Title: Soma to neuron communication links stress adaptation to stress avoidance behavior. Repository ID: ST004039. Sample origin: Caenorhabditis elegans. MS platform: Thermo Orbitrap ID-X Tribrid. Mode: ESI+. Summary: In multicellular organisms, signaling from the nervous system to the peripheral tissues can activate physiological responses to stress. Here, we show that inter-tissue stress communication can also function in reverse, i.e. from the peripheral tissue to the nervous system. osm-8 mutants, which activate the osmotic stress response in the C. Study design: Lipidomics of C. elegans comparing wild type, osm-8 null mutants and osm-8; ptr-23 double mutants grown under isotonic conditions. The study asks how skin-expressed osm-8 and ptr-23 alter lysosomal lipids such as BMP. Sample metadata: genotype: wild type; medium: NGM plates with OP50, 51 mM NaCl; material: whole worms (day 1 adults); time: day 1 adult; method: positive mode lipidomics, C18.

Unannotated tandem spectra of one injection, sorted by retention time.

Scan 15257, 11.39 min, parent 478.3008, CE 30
	51.0701: 0.79
	62.9021: 0.97
	65.0838: 0.89
	71.0720: 1.00
	78.0641: 0.86
	268.7805: 0.76
	424.3108: 0.78
	437.1759: 0.81
	469.7936: 0.76

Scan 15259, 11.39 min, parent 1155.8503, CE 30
	184.0731: 0.99
	210.1969: 0.95
	237.1336: 0.76
	271.8891: 1.00
	349.0543: 0.90

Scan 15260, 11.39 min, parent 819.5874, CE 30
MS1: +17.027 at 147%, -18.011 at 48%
	86.0965: 0.04
	125.0004: 0.03
	146.9813: 0.12
	184.0732: 1.00
	603.5332: 0.03
	614.5344: 0.02
	636.5045: 0.07
	760.4955: 0.03
	819.5809: 0.03

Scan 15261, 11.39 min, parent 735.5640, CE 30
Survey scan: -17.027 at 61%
	206.1003: 0.78
	246.0716: 0.98
	397.5793: 0.83
	543.1193: 1.00

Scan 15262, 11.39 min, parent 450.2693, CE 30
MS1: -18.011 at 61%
	55.9460: 0.94
	108.9808: 0.90
	109.0344: 0.92
	365.7231: 1.00

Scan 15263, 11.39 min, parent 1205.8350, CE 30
	184.0728: 1.00
	445.7483: 0.42
	502.3268: 0.74
	504.3343: 0.50
	1043.1727: 0.55

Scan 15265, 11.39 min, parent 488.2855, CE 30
	61.7188: 0.65
	69.3692: 0.62
	72.5191: 1.00
	80.7422: 0.74
	83.2069: 0.68
	95.1445: 0.66
	118.6251: 0.66
	131.6548: 0.67
	166.4473: 0.71
	185.3441: 0.65
	236.1762: 0.71
	332.4775: 0.74
	356.5396: 0.66

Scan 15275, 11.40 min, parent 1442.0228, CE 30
	549.4872: 1.00
	611.5125: 0.89
	620.5724: 0.61
	808.6758: 0.73
	984.2277: 0.56
	1135.7498: 0.67
	1425.2523: 0.64

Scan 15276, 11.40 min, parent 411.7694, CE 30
	59.0354: 0.86
	89.2986: 0.83
	133.5287: 1.00
	319.1871: 0.75
	353.8665: 1.00

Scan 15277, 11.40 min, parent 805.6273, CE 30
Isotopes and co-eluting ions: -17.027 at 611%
	86.0962: 0.22
	95.0850: 0.04
	109.1015: 0.03
	123.1170: 0.04
	146.9816: 1.00
	170.0572: 0.08
	184.0730: 0.40
	298.1190: 0.03
	353.3076: 0.08
	465.2383: 0.05
	601.5205: 0.29
	623.5012: 0.92
	637.5232: 0.07
	747.4873: 0.32

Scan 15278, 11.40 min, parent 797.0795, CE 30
	86.0962: 0.03
	184.0732: 1.00
	185.0764: 0.04

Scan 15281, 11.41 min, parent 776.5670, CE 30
	84.1181: 0.05
	86.0965: 0.08
	105.1454: 0.05
	146.9813: 0.15
	149.9115: 0.09
	184.0732: 1.00
	603.5357: 0.21
	604.5389: 0.06
	623.5012: 0.08
	768.5533: 0.07
